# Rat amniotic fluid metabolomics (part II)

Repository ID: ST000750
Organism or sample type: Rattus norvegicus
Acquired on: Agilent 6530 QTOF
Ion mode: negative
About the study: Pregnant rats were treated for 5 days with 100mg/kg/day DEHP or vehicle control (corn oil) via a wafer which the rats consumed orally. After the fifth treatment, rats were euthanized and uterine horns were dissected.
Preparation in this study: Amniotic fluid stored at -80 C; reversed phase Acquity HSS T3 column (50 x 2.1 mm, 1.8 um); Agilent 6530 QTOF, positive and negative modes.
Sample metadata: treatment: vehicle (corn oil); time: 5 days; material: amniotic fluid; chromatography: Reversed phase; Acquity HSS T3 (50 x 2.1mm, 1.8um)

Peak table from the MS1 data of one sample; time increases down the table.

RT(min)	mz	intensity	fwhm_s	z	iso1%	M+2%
22.60	341.143	1.3e3	5	-	-	-
22.60	232.915	1.1e3	10	-	-	-
22.60	360.118	9.7e2	5	-	-	-
22.60	381.117	9.6e2	4	-	-	-
22.61	587.504	2.8e3	4	-	-	-
22.61	505.353	2.5e3	6	-	-	-
22.61	506.128	1.2e3	3	-	-	-
22.62	283.264	1.9e3	17	-	-	-
22.62	401.290	1.5e3	3	-	-	-
22.62	431.188	1.1e3	10	-	-	-
22.63	146.925	2.9e3	14	-	-	-
22.63	371.234	1.9e3	4	-	-	-
22.63	618.374	1.9e3	2	-	-	-
22.63	455.250	1.5e3	5	-	-	-
22.63	804.423	1.1e3	13	-	-	-
22.64	129.936	4.2e3	12	-	-	-
22.64	115.955	1.9e3	4	-	-	-
22.64	498.188	1.6e3	12	1	39	-
22.64	165.893	1.2e3	2	-	-	-
22.64	148.935	1.1e3	14	-	-	-
22.64	812.458	1.0e3	12	1	59	75
22.64	548.297	5.6e3	3	1	24	-
22.64	704.337	5.0e3	3	-	-	-
22.64	626.322	4.4e3	3	1	35	42
22.64	640.292	4.2e3	3	1	45	-
22.64	766.308	4.2e3	3	1	31	-
22.64	217.952	4.0e3	6	-	-	-
22.64	255.231	3.7e3	8	1	21	-
22.64	587.508	3.6e3	4	-	-	-
22.64	242.221	3.6e3	5	-	-	-
22.64	309.204	3.1e3	4	-	-	-
22.64	573.491	2.9e3	5	-	-	-
22.64	389.149	2.8e3	3	-	-	-
22.64	588.508	2.5e3	2	-	-	-
22.64	834.295	2.3e3	2	1	33	-
22.64	315.234	2.2e3	2	-	-	-
22.64	772.324	2.0e3	2	-	-	-
22.64	616.288	1.9e3	3	-	-	-
22.64	580.235	1.8e3	3	-	-	-
22.64	694.309	1.8e3	2	-	-	-
22.64	341.269	1.7e3	5	-	-	-
22.64	538.269	1.5e3	3	-	-	-
22.64	688.293	1.4e3	2	-	-	-
22.64	716.290	1.4e3	2	-	-	-
22.64	394.290	1.2e3	3	-	-	-
22.64	483.310	1.2e3	4	-	-	-
22.64	961.628	1.2e3	2	-	-	-
22.64	469.267	1.2e3	22	-	-	-
22.64	610.373	1.1e3	3	-	-	-
22.64	756.280	1.1e3	2	-	-	-
22.64	840.308	9.6e2	2	-	-	-
22.65	508.339	2.5e3	3	1	32	-
22.65	439.341	2.4e3	4	-	-	-
22.65	618.377	2.1e3	6	-	-	-
22.65	834.535	1.0e3	3	1	57	-
22.65	413.259	9.7e2	4	-	-	-
22.66	456.161	5.8e3	4	-	-	-
22.66	918.586	3.7e3	3	-	-	-
22.66	514.170	2.7e3	3	-	-	-
22.66	662.507	2.2e3	4	-	-	-
22.66	530.322	1.4e3	5	-	-	-
22.66	478.167	1.2e3	2	-	-	-
22.67	465.138	5.6e3	3	-	-	-
22.67	525.178	4.6e3	4	1	31	-
22.67	747.375	4.5e3	3	-	-	-
22.67	467.140	4.1e3	3	-	-	-
22.67	455.106	3.5e3	3	-	-	-
22.67	447.153	3.4e3	4	-	-	-
22.67	440.319	3.1e3	4	-	-	-
22.67	749.376	3.1e3	3	1	50	-
22.67	299.256	3.1e3	3	1	18	-
22.67	807.415	3.0e3	3	-	-	-
22.67	476.174	2.9e3	2	-	-	-
22.67	284.248	2.4e3	3	-	-	-
22.67	442.182	2.3e3	3	-	-	-
22.67	593.166	2.1e3	4	-	-	-
22.67	531.197	1.8e3	4	-	-	-
22.67	796.404	1.7e3	2	-	-	-
22.67	830.532	1.6e3	2	-	-	-
22.67	813.433	1.5e3	2	1	54	-
22.67	543.150	1.3e3	4	-	-	-
22.67	875.399	1.3e3	2	-	-	-
22.67	780.429	1.0e3	3	-	-	-
22.68	481.168	4.9e3	3	1	39	-
22.68	745.440	4.6e3	2	1	53	-
22.68	472.159	2.2e3	4	-	-	-
22.68	754.397	1.8e3	3	-	-	-
22.68	755.400	1.7e3	3	-	-	-
22.68	729.395	1.4e3	2	-	-	-
22.68	742.434	1.3e3	3	1	69	-
22.68	789.417	1.0e3	4	-	-	-
22.68	463.341	9.8e2	7	-	-	-
22.69	826.597	4.9e3	3	-	-	-
22.69	714.398	4.7e3	2	-	-	-
22.69	735.413	3.9e3	4	1	46	32
22.69	733.404	3.5e3	3	-	-	-
22.69	723.374	3.3e3	2	1	53	-
22.69	721.439	2.9e3	4	-	-	-
22.69	997.661	2.0e3	2	-	-	-
22.69	991.633	1.9e3	2	1	80	-
22.69	730.396	1.8e3	3	1	72	-
22.69	449.151	1.6e3	4	-	-	-
22.69	425.159	1.5e3	5	-	-	-
22.69	756.429	1.5e3	3	-	-	-
22.69	726.382	1.2e3	3	-	-	-
22.69	495.147	1.1e3	4	-	-	-
22.69	803.408	1.1e3	3	-	-	-
22.69	454.165	1.0e3	3	-	-	-
22.69	439.210	4.1e3	3	-	-	-
22.69	451.167	4.0e3	5	-	-	-
22.69	501.183	4.0e3	6	-	-	-
22.69	422.133	3.9e3	3	-	-	-
22.69	691.421	3.3e3	2	1	50	-
22.69	476.184	3.1e3	3	-	-	-
22.69	734.417	3.1e3	3	-	-	-
22.69	690.397	2.9e3	2	-	-	-
22.69	432.164	2.6e3	2	-	-	-
22.69	401.290	2.3e3	3	-	-	-
22.69	631.471	2.1e3	3	-	-	-
22.69	490.165	1.9e3	5	-	-	-
22.69	502.180	1.6e3	4	-	-	-
22.69	444.150	1.4e3	3	-	-	-
22.69	587.146	1.3e3	4	-	-	-
22.69	732.429	1.3e3	3	-	-	-
22.69	450.171	1.2e3	8	-	-	-
22.69	707.399	9.7e2	2	-	-	-
22.70	451.164	3.6e3	4	-	-	-
22.70	605.456	3.5e3	3	-	-	-
22.70	441.136	3.0e3	3	-	-	-
22.70	711.413	2.7e3	3	1	56	35
22.70	431.109	2.2e3	4	-	-	-
22.70	667.418	2.1e3	2	-	-	-
22.70	685.399	1.8e3	2	-	-	-
22.70	466.161	1.8e3	4	-	-	-
22.70	537.414	1.7e3	12	-	-	-
22.70	490.158	1.6e3	16	-	-	-
22.70	569.167	1.6e3	4	-	-	-
22.70	474.299	1.4e3	3	-	-	-
22.70	491.157	1.1e3	4	-	-	-
22.71	409.190	5.1e3	3	1	23	-
22.71	477.178	4.1e3	3	1	22	-
22.71	417.135	3.2e3	3	-	-	-
22.71	337.193	3.2e3	3	-	-	-
22.71	315.211	3.1e3	3	-	-	-
22.71	325.237	3.0e3	3	-	-	-
22.71	408.162	2.6e3	2	-	-	-
22.71	419.138	2.2e3	3	-	-	-
22.71	415.210	2.2e3	2	-	-	-
22.71	398.133	2.2e3	3	-	-	-
22.71	419.316	2.0e3	14	-	-	-
22.71	545.167	1.8e3	3	1	32	-
22.71	581.453	1.5e3	2	-	-	-
22.71	431.179	1.5e3	2	-	-	-
22.71	687.412	1.5e3	2	-	-	-
22.71	399.154	1.4e3	3	-	-	-
22.71	666.399	1.3e3	5	-	-	-
22.71	459.229	1.2e3	7	-	-	-
22.71	483.190	1.2e3	2	-	-	-
22.71	407.105	1.1e3	3	-	-	-
22.72	594.379	3.5e3	4	-	-	-
22.72	469.271	1.4e3	4	-	-	-
22.72	613.154	1.0e3	2	-	-	-
22.74	242.943	4.8e3	7	-	-	-
22.74	644.394	3.5e3	4	1	39	-
22.74	433.331	2.5e3	3	1	36	-
22.74	556.340	2.2e3	3	-	-	-
22.74	313.168	1.4e3	8	-	-	-
22.74	182.900	1.1e3	7	-	-	-
22.74	754.481	1.0e3	3	-	-	-
22.74	501.321	9.8e2	4	-	-	-
22.74	380.271	3.3e3	21	-	-	-
22.74	102.933	3.1e3	5	-	-	-
22.74	227.201	2.3e3	7	1	23	-
22.74	310.931	2.1e3	7	-	-	-
22.74	253.215	1.5e3	3	-	-	-
22.74	446.211	1.4e3	10	-	-	-
22.74	198.930	1.3e3	6	-	-	-
22.74	540.330	1.0e3	9	-	-	-
22.74	149.918	1.0e3	6	-	-	-
22.74	128.881	9.7e2	6	-	-	-
22.75	102.953	2.9e3	5	-	-	-
22.75	163.898	2.6e3	6	-	-	-
22.75	502.167	2.4e3	4	-	-	-
22.75	378.918	1.6e3	7	-	-	-
22.75	440.888	1.3e3	5	-	-	-
22.75	492.114	1.3e3	2	-	-	-
22.75	508.876	1.2e3	6	-	-	-
22.76	370.244	3.5e3	11	-	-	-
22.76	138.895	1.6e3	7	-	-	-
22.76	518.156	1.4e3	5	-	-	-
22.76	802.421	1.4e3	9	-	-	-
22.76	488.159	1.2e3	8	-	-	-
22.76	165.895	1.0e3	4	-	-	-
22.77	192.928	2.3e3	7	-	-	-
22.77	512.202	1.5e3	4	-	-	-
22.77	804.421	1.4e3	8	-	-	-
22.77	372.900	1.3e3	7	-	-	-
22.77	539.427	1.0e3	8	-	-	-
22.77	159.949	1.0e3	5	-	-	-
22.78	173.929	2.8e3	6	-	-	-
22.78	504.159	1.6e3	8	-	-	-
22.78	421.330	1.6e3	7	1	37	-
22.78	812.459	1.0e3	9	-	-	-
22.79	398.236	2.7e3	2	-	-	-
22.79	661.522	1.9e3	3	1	62	-
22.79	331.255	1.6e3	3	-	-	-
22.79	532.306	1.1e3	4	-	-	-
22.79	803.424	9.7e2	5	-	-	-
22.79	283.263	3.2e3	6	1	22	-
22.79	445.206	2.6e3	9	-	-	-
22.79	474.207	1.5e3	6	-	-	-
22.79	232.916	1.2e3	12	-	-	-
22.79	508.127	1.2e3	5	-	-	-
22.79	171.138	1.1e3	6	-	-	-
22.80	445.331	3.8e3	5	1	28	-
22.80	299.258	3.7e3	3	1	25	-
22.81	589.158	1.6e3	4	-	-	-
22.82	431.189	1.2e3	9	-	-	-
22.83	873.647	5.6e3	3	1	65	26
22.83	128.949	5.6e3	80	-	-	-
22.83	400.157	5.1e3	3	-	-	-
22.83	603.371	4.5e3	5	-	-	-
22.83	115.921	4.2e3	8	-	-	-
22.83	823.634	4.1e3	3	1	57	59
22.83	605.369	3.3e3	4	1	37	29
22.83	409.167	3.1e3	5	1	39	-
22.83	511.472	3.1e3	4	1	47	-
22.83	401.160	2.7e3	3	-	-	-
22.83	941.635	2.6e3	3	1	63	-
22.83	371.160	2.6e3	3	-	-	-
22.83	653.388	2.4e3	6	1	51	36
22.83	412.127	2.0e3	3	-	-	-
22.83	432.147	2.0e3	3	-	-	-
22.83	256.378	1.9e3	4	-	-	-
22.83	449.167	1.8e3	5	-	-	-
22.83	585.395	1.6e3	3	-	-	-
22.83	583.469	1.3e3	5	-	-	-
22.83	153.869	1.2e3	3	-	-	-
22.83	490.147	1.2e3	3	-	-	-
22.83	460.206	1.1e3	6	-	-	-
22.83	749.368	1.1e3	3	1	60	-
22.83	848.656	1.0e3	4	1	73	-
22.84	805.658	5.2e3	3	1	58	-
22.84	669.430	4.9e3	3	1	68	-
22.84	383.106	4.5e3	5	-	-	-
22.84	98.939	4.4e3	80	-	-	-
22.84	610.390	4.4e3	3	1	47	-
22.84	684.442	3.8e3	3	-	-	-
22.84	291.209	3.3e3	3	-	-	-
22.84	607.466	3.2e3	4	1	45	-
22.84	722.438	2.9e3	3	-	-	-
22.84	390.128	2.5e3	3	-	-	-
22.84	381.107	2.5e3	3	-	-	-
22.84	418.160	2.4e3	4	1	33	38
22.84	726.392	2.4e3	3	1	68	-
22.84	879.668	2.3e3	2	1	59	-
22.84	450.165	2.2e3	4	-	-	-
22.84	383.167	2.1e3	3	-	-	-
22.84	947.660	1.8e3	3	-	-	-
22.84	681.386	1.8e3	4	-	-	-
22.84	387.101	1.6e3	5	-	-	-
22.84	659.404	1.5e3	3	-	-	-
22.84	464.184	1.5e3	7	-	-	-
22.84	372.148	1.5e3	3	-	-	-
22.84	351.225	1.4e3	3	-	-	-
22.84	354.160	1.3e3	3	-	-	-
22.84	686.440	1.3e3	3	-	-	-
22.84	732.414	1.2e3	5	-	-	-
22.84	723.433	1.2e3	3	-	-	-
22.84	424.151	1.2e3	3	-	-	-
22.84	188.902	1.1e3	16	-	-	-
22.84	721.374	1.0e3	4	-	-	-
22.84	935.615	1.0e3	3	-	-	-
22.84	455.179	9.7e2	5	-	-	-
22.84	679.388	9.7e2	4	-	-	-
22.84	242.176	4.7e3	3	-	-	-
22.84	459.196	4.4e3	5	-	-	-
22.84	387.203	3.2e3	4	-	-	-
22.84	467.373	3.1e3	4	1	31	-
22.84	731.399	2.9e3	3	-	-	-
22.84	278.153	2.1e3	3	-	-	-
22.84	725.392	2.0e3	3	-	-	-
22.84	430.181	1.8e3	2	-	-	-
22.84	737.423	1.7e3	3	1	51	-
22.85	957.972	4.6e3	2	-	-	-
22.85	385.102	3.8e3	6	-	-	-
22.85	615.395	3.0e3	5	1	41	21
22.85	614.404	2.5e3	2	-	-	-
22.85	604.374	1.9e3	4	-	-	-
22.85	515.147	1.7e3	4	-	-	-
22.85	799.396	1.6e3	5	-	-	-
22.85	687.421	1.2e3	4	-	-	-
22.85	677.391	9.7e2	4	-	-	-
22.86	521.166	3.5e3	6	-	-	-
22.86	471.153	2.5e3	7	-	-	-
22.86	675.535	1.8e3	5	-	-	-
22.86	454.180	1.8e3	5	-	-	-
22.86	527.188	1.7e3	3	-	-	-
22.86	699.352	1.3e3	3	-	-	-
22.86	479.082	1.2e3	5	-	-	-
22.86	471.345	9.9e2	11	-	-	-
22.87	589.153	1.8e3	4	-	-	-
22.87	442.169	1.7e3	4	-	-	-
22.87	473.154	1.3e3	10	-	-	-
22.87	625.123	1.1e3	4	-	-	-
22.88	373.237	5.1e3	3	-	-	-
22.88	443.156	2.5e3	7	-	-	-
22.88	363.209	1.6e3	3	-	-	-
22.88	474.199	1.1e3	6	-	-	-
22.89	384.259	4.9e3	20	-	-	-
22.89	651.537	2.7e3	3	-	-	-
22.89	447.347	2.0e3	13	-	-	-
22.89	651.127	1.1e3	4	-	-	-
22.89	503.185	1.1e3	3	-	-	-
22.89	267.233	2.6e3	3	-	-	-
22.89	664.436	1.9e3	3	-	-	-
22.89	559.471	1.9e3	4	-	-	-
22.89	629.386	1.4e3	3	1	53	-
22.89	481.332	1.4e3	7	-	-	-
22.89	641.416	1.2e3	3	1	65	-
22.89	423.344	1.2e3	4	-	-	-
22.89	689.432	1.1e3	5	-	-	-
22.89	284.876	1.0e3	17	-	-	-
22.90	411.119	3.4e3	2	-	-	-
22.90	402.154	2.0e3	3	-	-	-
22.90	515.136	1.9e3	3	-	-	-
22.90	423.250	1.9e3	3	-	-	-
22.90	613.522	1.6e3	3	1	47	-
22.90	615.166	1.6e3	4	-	-	-
22.90	497.168	1.4e3	4	-	-	-
22.90	413.219	1.4e3	3	-	-	-
22.90	413.121	1.3e3	4	-	-	-
22.90	710.458	1.2e3	4	-	-	-
22.91	382.178	5.7e3	3	-	-	-
22.91	665.431	5.1e3	3	1	41	46
22.91	400.150	5.1e3	3	-	-	-
22.91	690.451	4.8e3	3	1	51	19
22.91	410.176	4.7e3	3	-	-	-
22.91	647.451	4.3e3	2	-	-	-
22.91	409.128	4.0e3	2	-	-	-
22.91	547.180	3.1e3	4	1	27	-
22.91	655.403	3.1e3	3	1	45	71
22.91	401.167	2.8e3	4	-	-	-
22.91	715.444	2.8e3	4	1	43	21
22.91	646.423	2.7e3	3	-	-	-
22.91	468.183	2.1e3	3	-	-	-
22.91	435.183	2.0e3	3	1	40	-
22.91	541.163	1.9e3	4	-	-	-
22.91	444.177	1.4e3	3	-	-	-
22.92	395.275	2.0e3	3	-	-	-
22.92	423.148	1.6e3	4	-	-	-
22.92	475.187	1.4e3	4	-	-	-
22.92	609.154	1.2e3	4	-	-	-
22.92	433.184	1.1e3	3	-	-	-
22.93	403.306	1.8e3	3	-	-	-
22.93	677.140	1.0e3	6	-	-	-
22.94	464.182	1.1e3	12	-	-	-
22.94	615.538	4.5e3	5	1	48	-
22.94	461.219	4.4e3	3	1	26	-
22.94	469.169	3.6e3	5	-	-	-
22.94	389.222	3.5e3	3	-	-	-
22.94	481.191	2.3e3	4	1	46	41
22.94	315.251	1.9e3	6	-	-	-
22.94	446.210	1.5e3	7	-	-	-
22.94	481.328	1.4e3	5	-	-	-
22.94	450.161	1.4e3	2	-	-	-
22.94	596.394	1.2e3	3	-	-	-
22.95	471.160	3.8e3	4	1	38	-
22.95	467.228	2.6e3	3	-	-	-
22.95	597.188	1.4e3	3	-	-	-
22.95	459.204	1.2e3	4	-	-	-
22.95	472.158	1.1e3	10	-	-	-
22.97	477.303	4.1e3	3	1	30	-
22.97	513.277	3.2e3	3	-	-	-
22.97	515.277	1.6e3	2	-	-	-
22.98	816.441	2.1e3	8	1	63	76
22.98	826.468	1.5e3	6	1	64	57
22.98	495.400	1.4e3	4	-	-	-
22.98	514.271	9.8e2	3	-	-	-
22.99	512.203	2.0e3	7	-	-	-
22.99	508.123	1.9e3	7	1	34	-
22.99	419.170	1.1e3	3	-	-	-
22.99	337.236	3.4e3	6	1	26	-
22.99	417.180	2.3e3	4	-	-	-
22.99	518.154	2.3e3	9	-	-	-
22.99	504.171	2.1e3	5	-	-	-
22.99	473.363	2.0e3	6	1	41	-
22.99	379.156	1.3e3	18	-	-	-
22.99	449.352	1.3e3	10	-	-	-
22.99	503.172	1.1e3	2	-	-	-
22.99	115.953	1.1e3	6	-	-	-
22.99	443.289	1.0e3	4	-	-	-
22.99	398.178	1.0e3	4	-	-	-
22.99	388.147	1.0e3	6	-	-	-
22.99	405.223	9.9e2	3	-	-	-
22.99	535.184	9.9e2	3	-	-	-
22.99	514.200	9.9e2	5	-	-	-
23.00	327.241	2.1e3	4	-	-	-
23.00	425.363	2.0e3	5	-	-	-
23.00	474.205	1.7e3	11	-	-	-
